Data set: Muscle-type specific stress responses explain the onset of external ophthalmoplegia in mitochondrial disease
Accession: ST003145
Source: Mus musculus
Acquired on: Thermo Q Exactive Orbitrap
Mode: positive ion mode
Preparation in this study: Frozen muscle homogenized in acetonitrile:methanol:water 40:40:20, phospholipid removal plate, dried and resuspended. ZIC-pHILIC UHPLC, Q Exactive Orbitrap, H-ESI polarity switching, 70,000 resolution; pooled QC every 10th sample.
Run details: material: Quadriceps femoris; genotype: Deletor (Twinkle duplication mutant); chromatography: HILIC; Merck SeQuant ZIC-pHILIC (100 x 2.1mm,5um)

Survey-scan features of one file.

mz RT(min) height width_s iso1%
132.068 10.02 7.3e6 8 -
632.136 10.02 4.4e6 12 -
507.121 10.04 1.6e7 13 14
215.070 10.04 9.7e6 12 -
257.091 10.04 7.0e6 13 -
132.077 10.06 4.9e9 9 -
90.055 10.06 9.8e7 8 3
72.055 10.06 3.6e6 8 -
263.146 10.08 2.3e8 12 9
513.176 10.08 1.3e7 10 18
638.190 10.08 5.7e6 10 15
132.118 10.10 1.1e7 17 -
644.245 10.10 4.9e6 9 23
132.060 10.10 4.0e6 15 -
519.231 10.12 1.1e7 8 17
264.143 10.12 4.1e6 10 -
132.077 10.14 4.8e9 10 0
133.080 10.14 2.1e8 20 2
133.074 10.14 5.2e7 15 6
72.056 10.14 3.3e6 10 -
87.079 10.16 3.5e6 19 -
426.117 10.16 3.1e6 9 -
114.066 10.18 1.5e7 19 6
132.037 10.18 1.0e7 15 -
147.077 10.19 1.5e8 5 -
132.081 10.19 2.9e7 20 -
170.033 10.19 2.4e7 13 -
278.146 10.19 3.5e6 7 -
201.934 10.21 3.6e6 10 -
132.119 10.23 7.0e6 7 -
222.988 10.25 3.7e6 8 -
147.077 10.27 2.3e8 8 5
308.091 10.27 1.3e8 10 10
130.050 10.27 1.2e8 10 5
346.047 10.27 1.9e7 8 11
84.044 10.27 7.6e6 10 6
110.027 10.27 5.4e6 8 -
185.032 10.29 1.7e7 9 -
133.061 10.31 1.4e7 9 -
257.125 10.35 5.7e6 8 12
158.154 10.39 4.6e7 19 9
146.093 10.39 1.3e7 8 5
106.086 10.41 3.4e7 13 5
133.074 10.41 1.1e7 5 -
110.071 10.41 4.1e6 5 -
265.070 10.43 3.5e7 16 10
184.074 10.45 1.3e8 10 5
148.061 10.45 6.0e7 10 5
410.180 10.45 3.8e6 9 16
114.061 10.47 7.7e6 7 -
110.071 10.47 5.8e6 6 -
453.221 10.49 4.1e7 9 21
491.177 10.49 3.6e6 10 20
227.114 10.50 1.3e9 12 9
271.104 10.50 4.5e7 12 10
210.088 10.50 3.4e7 14 9
156.077 10.50 2.8e7 13 7
228.111 10.50 1.8e7 12 -
198.088 10.50 1.4e7 14 11
209.104 10.50 5.7e6 13 13
90.055 10.52 3.1e7 6 4
181.109 10.52 1.1e7 14 7
216.064 10.52 5.3e6 10 -
164.082 10.52 3.5e6 15 11
227.105 10.54 1.0e7 13 7
104.071 10.54 8.1e6 7 -
110.071 10.54 5.8e6 9 7
245.113 10.58 3.4e6 10 12
158.154 10.62 3.0e7 9 -
106.050 10.66 2.6e7 8 4
134.045 10.66 3.7e6 3 -
76.039 10.68 2.6e7 5 6
76.039 10.70 5.5e7 5 3
159.077 10.70 5.1e6 3 -
104.071 10.70 4.3e6 10 -
118.086 10.70 4.3e6 33 -
83.060 10.70 4.1e6 34 -
212.095 10.72 4.7e7 30 8
170.093 10.72 1.2e7 17 8
241.130 10.72 8.4e6 23 10
74.097 10.72 5.6e6 23 -
171.113 10.72 3.3e6 35 8
88.039 10.72 3.0e6 7 -
76.039 10.74 7.7e7 6 2
134.045 10.74 1.8e7 8 5
381.080 10.74 3.4e6 23 14
489.115 10.76 2.4e7 9 15
218.114 10.78 2.2e7 9 8
418.156 10.78 3.3e6 9 18
159.077 10.80 7.8e7 6 6
83.060 10.80 3.5e6 13 -
176.103 10.81 2.2e8 12 6
231.098 10.85 4.0e6 10 12
118.086 10.89 4.5e6 15 -
168.044 10.91 9.9e6 8 3
325.044 10.91 9.7e6 11 10
174.149 10.91 7.9e6 12 9
156.077 10.97 1.6e7 8 7
118.061 10.97 7.2e6 8 3
399.145 10.97 4.4e6 9 15
325.113 10.97 3.6e6 18 16
83.060 10.97 3.6e6 7 -
360.150 10.99 4.1e7 18 13
104.071 10.99 4.2e6 11 -
137.046 10.99 3.6e6 4 -
194.085 11.05 3.1e6 35 -
428.037 11.09 3.8e6 21 -
137.046 11.13 1.6e8 15 6
83.060 11.13 5.8e6 8 -
97.028 11.13 5.4e6 12 7
104.071 11.13 3.6e6 11 -
349.055 11.16 3.3e8 15 11
697.102 11.16 5.0e7 10 25
579.074 11.22 3.7e6 14 16
324.060 11.34 4.6e6 8 10
447.032 11.36 3.0e6 8 13
522.203 11.46 1.2e7 19 21
156.077 11.48 4.9e6 7 -
156.077 11.79 5.6e6 17 -
74.097 11.81 6.9e6 11 -
156.077 11.91 7.2e6 7 -
364.065 11.93 1.1e8 11 11
462.042 11.93 4.3e6 9 11
212.095 11.95 2.6e7 58 8
152.057 11.95 1.7e7 11 5
74.097 11.95 8.9e6 5 4
205.118 11.95 4.7e6 11 10
114.066 11.95 4.4e6 19 -
83.060 11.95 4.0e6 57 3
118.086 11.95 4.0e6 103 -
104.071 11.95 3.7e6 7 3
242.642 12.03 5.3e6 12 21
305.098 12.13 1.1e7 9 12
350.156 12.15 3.8e6 11 14
156.077 12.17 1.1e7 25 7
132.077 12.17 5.1e6 5 -
74.097 12.28 6.2e6 7 -
132.077 12.28 4.5e6 32 -
176.165 12.36 2.3e7 14 9
74.097 12.40 6.5e6 8 -
74.097 12.60 6.6e6 6 -
126.103 12.60 5.9e6 21 7
338.031 12.66 4.6e6 12 7
74.097 12.84 7.5e6 11 -
114.066 12.86 3.3e6 32 -
156.077 12.88 6.4e6 11 -
301.153 12.92 3.8e6 12 10
156.077 12.98 6.2e6 13 -
74.097 13.02 8.3e6 5 -
74.097 13.08 8.0e6 6 -
114.066 13.18 3.7e6 23 -
156.077 13.20 5.9e6 15 -
74.097 13.22 6.8e6 7 -
203.151 13.26 8.3e6 14 8
104.107 13.47 4.6e7 5 -
104.107 13.59 1.5e8 6 6
74.097 13.59 1.1e7 12 4
62.060 13.61 4.7e6 7 3
62.060 13.67 4.9e6 9 -
104.107 13.69 1.8e8 15 5
189.160 13.69 2.8e7 12 9
74.097 13.79 8.5e6 13 -
114.066 13.81 3.3e6 29 -
179.129 13.83 2.8e7 16 19
357.250 13.87 4.7e7 15 18
133.097 13.94 8.0e6 9 6
74.097 13.98 7.4e6 6 -
74.097 14.02 6.9e6 5 -
74.097 14.24 6.7e6 7 -
74.097 14.32 8.2e6 12 -
74.097 14.48 8.7e6 7 -
74.097 14.82 1.0e7 18 -
112.087 14.86 7.2e6 13 -
74.097 14.90 8.4e6 6 -
147.113 14.96 3.0e7 6 -
246.181 14.99 1.1e8 13 11
194.085 14.99 3.1e6 36 9
112.087 15.01 1.1e7 25 5
74.096 15.01 9.8e6 13 -
118.086 15.01 3.7e6 402 -
147.113 15.03 4.6e7 8 6
130.086 15.03 1.8e7 13 0
191.103 15.03 5.0e6 12 8
74.096 15.19 8.2e6 11 -
74.097 15.23 6.1e6 8 -
74.097 15.33 8.4e6 20 -
175.119 15.67 8.4e7 15 6
74.096 15.71 7.3e6 6 -
112.087 15.76 7.3e6 13 -
114.066 15.76 3.4e6 15 -
74.097 15.92 8.8e6 6 -
112.087 16.04 3.3e6 12 -
74.097 16.24 9.0e6 17 -
74.096 16.36 7.5e6 5 -
74.097 16.42 9.3e6 7 -
74.096 16.48 9.5e6 14 -
74.096 16.58 9.6e6 11 -
74.097 16.78 8.3e6 12 -
74.097 16.92 1.0e7 6 -
74.097 16.98 8.8e6 5 -
74.096 17.20 8.2e6 11 -
74.097 17.32 9.5e6 6 -
74.096 17.36 8.5e6 11 -
74.096 17.48 8.9e6 10 -
74.096 17.60 7.7e6 11 -
74.097 17.98 9.1e6 5 -
74.096 18.04 1.1e7 6 -
74.096 18.26 7.9e6 8 -
74.096 18.38 9.3e6 12 -
74.096 18.48 1.1e7 4 4
74.096 18.60 8.3e6 10 -
74.097 18.72 9.8e6 7 -
74.096 18.92 9.8e6 8 -
74.096 19.30 8.5e6 5 -
74.096 19.38 9.6e6 19 -
114.066 19.62 3.0e6 25 -
74.097 19.68 7.9e6 4 -
74.096 19.74 1.0e7 23 -
74.097 20.02 9.0e6 12 -
114.066 20.06 3.1e6 16 -
74.097 20.19 1.1e7 16 -
59.061 20.25 9.3e6 6 -
59.061 20.31 1.4e7 8 -
114.066 20.33 3.1e6 19 -
59.061 20.35 1.3e7 5 -
74.096 20.35 8.3e6 8 -
74.097 20.39 1.1e7 8 -
59.061 20.41 1.2e7 5 -
59.061 20.45 1.6e7 8 3
74.097 20.51 1.0e7 11 5
59.061 20.55 1.4e7 18 -
74.097 20.71 5.3e6 10 -
74.097 20.77 4.7e6 4 -
59.061 20.79 8.8e6 5 -
74.097 20.79 4.5e6 6 -
74.097 20.83 4.5e6 24 -
59.061 20.89 6.9e6 6 -
59.061 20.99 6.6e6 34 -
83.060 21.25 3.5e6 22 -
74.096 21.25 3.5e6 13 -
83.060 21.51 3.3e6 4 -
83.060 21.55 3.5e6 4 -
59.061 21.59 3.1e6 10 -
74.096 21.61 3.1e6 13 -
74.097 21.87 3.3e6 12 -
83.060 22.42 3.9e6 7 -
83.060 22.48 4.3e6 16 -
83.060 22.70 4.1e6 4 -
83.060 22.74 3.1e6 8 -
128.954 23.28 3.2e6 12 -
83.060 23.38 4.7e6 23 -
83.060 23.70 3.7e6 5 -
128.954 23.72 4.4e6 26 -
83.060 23.92 4.0e6 12 -
128.954 23.94 5.4e6 13 -
